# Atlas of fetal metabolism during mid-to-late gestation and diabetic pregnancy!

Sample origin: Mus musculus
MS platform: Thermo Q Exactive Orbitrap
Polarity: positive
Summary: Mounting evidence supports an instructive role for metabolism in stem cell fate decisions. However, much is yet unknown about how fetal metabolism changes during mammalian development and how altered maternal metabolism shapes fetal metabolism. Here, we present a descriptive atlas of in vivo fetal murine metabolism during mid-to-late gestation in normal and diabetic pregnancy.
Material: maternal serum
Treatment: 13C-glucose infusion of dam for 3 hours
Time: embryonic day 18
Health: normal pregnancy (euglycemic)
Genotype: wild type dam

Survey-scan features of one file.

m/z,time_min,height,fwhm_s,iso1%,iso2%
276.155,8.76,1.3e5,23,-,-
262.102,8.76,5.2e4,19,-,-
142.026,8.81,2.7e5,26,-,-
263.086,8.81,1.6e5,32,-,-
164.008,8.81,4.3e4,20,-,-
429.020,8.87,2.4e5,30,-,-
293.124,8.87,7.7e4,46,-,-
415.042,8.87,4.3e4,39,-,-
511.019,8.92,2.9e5,42,22,12
526.997,8.92,1.7e5,26,-,-
223.074,8.92,1.2e5,27,-,-
293.166,8.92,1.1e5,23,-,-
728.954,8.92,5.5e4,42,-,-
624.973,8.92,5.0e4,20,-,-
350.154,8.92,4.6e4,23,-,-
294.045,8.92,4.2e4,20,-,-
193.988,8.92,3.9e4,39,-,-
273.954,8.92,3.7e4,32,-,-
329.004,8.92,3.0e4,29,-,-
237.195,8.92,2.6e4,77,-,-
307.112,8.98,1.6e5,33,-,-
293.119,8.98,1.5e5,30,-,-
102.054,8.98,1.0e5,33,-,-
799.524,8.98,7.8e4,13,-,-
736.511,8.98,7.6e4,26,-,-
196.961,8.98,5.4e4,13,-,-
654.767,8.98,4.0e4,16,-,-
158.117,8.98,3.7e4,93,-,-
294.114,8.98,3.2e4,23,-,-
628.011,8.98,3.1e4,29,-,-
416.859,9.03,1.7e5,20,-,-
433.885,9.03,1.6e5,20,-,-
438.841,9.03,1.4e5,20,-,-
414.883,9.03,1.2e5,23,-,-
608.996,9.03,5.7e4,36,-,-
531.862,9.03,5.5e4,16,-,-
514.835,9.03,5.0e4,13,-,-
218.942,9.03,4.7e4,20,-,-
400.899,9.03,4.2e4,13,-,-
650.952,9.03,4.0e4,39,-,-
360.127,9.03,3.1e4,13,-,-
146.044,9.09,2.0e5,22,-,-
336.892,9.09,1.3e5,23,-,-
256.927,9.09,1.2e5,36,-,-
353.919,9.09,1.1e5,26,-,-
176.961,9.09,8.9e4,42,-,-
293.134,9.09,8.7e4,36,-,-
74.097,9.09,8.0e4,29,-,-
736.482,9.09,5.5e4,20,-,-
338.900,9.09,4.7e4,32,-,-
327.007,9.09,2.3e4,36,-,-
358.875,9.15,8.4e4,33,-,-
365.154,9.15,4.2e4,16,-,-
294.153,9.15,3.4e4,26,-,-
436.877,9.15,2.8e4,19,-,-
383.216,9.15,2.6e4,26,-,-
179.063,9.15,2.4e4,26,-,-
214.032,9.20,2.7e5,26,-,-
278.909,9.20,7.5e4,39,-,-
530.034,9.20,4.2e4,36,-,-
149.117,9.20,3.7e4,83,-,-
744.930,9.20,3.3e4,26,-,-
177.086,9.20,2.7e4,20,-,-
158.153,9.20,2.2e4,26,-,-
295.149,9.35,1.6e5,23,28,-
315.184,9.35,8.9e4,23,-,-
142.948,9.35,8.4e4,46,-,-
240.924,9.35,7.1e4,42,-,-
301.169,9.35,4.7e4,19,-,-
198.943,9.35,4.4e4,26,-,-
191.102,9.35,2.4e4,22,-,-
343.190,9.41,1.1e5,23,-,-
435.024,9.41,8.9e4,19,-,-
414.045,9.41,8.7e4,46,-,-
315.157,9.41,4.9e4,29,-,-
432.058,9.41,4.5e4,42,-,-
104.135,9.41,3.6e4,13,-,-
729.092,9.41,3.5e4,26,-,-
340.181,9.41,3.2e4,13,-,-
727.101,9.41,3.1e4,22,-,-
224.185,9.41,2.5e4,19,-,-
337.048,9.47,8.0e4,16,-,-
257.151,9.47,2.2e4,22,-,-
314.932,9.52,4.4e4,23,-,-
607.154,9.58,2.1e5,19,-,-
451.166,9.58,8.8e4,13,-,-
372.071,9.63,1.2e5,9,-,-
114.054,9.63,1.2e5,22,-,-
88.037,9.63,7.6e4,28,-,-
623.134,9.68,2.7e5,24,37,-
146.043,9.68,2.3e5,15,-,-
212.086,9.68,1.9e5,28,-,-
212.090,9.68,1.7e5,21,-,-
915.224,9.68,1.2e5,37,-,-
160.053,9.68,8.0e4,25,-,-
132.061,9.73,2.9e5,24,-,-
722.068,9.73,2.9e5,24,20,-
429.979,9.73,2.1e5,34,-,-
877.275,9.73,1.9e5,34,-,-
346.009,9.73,1.7e5,28,-,-
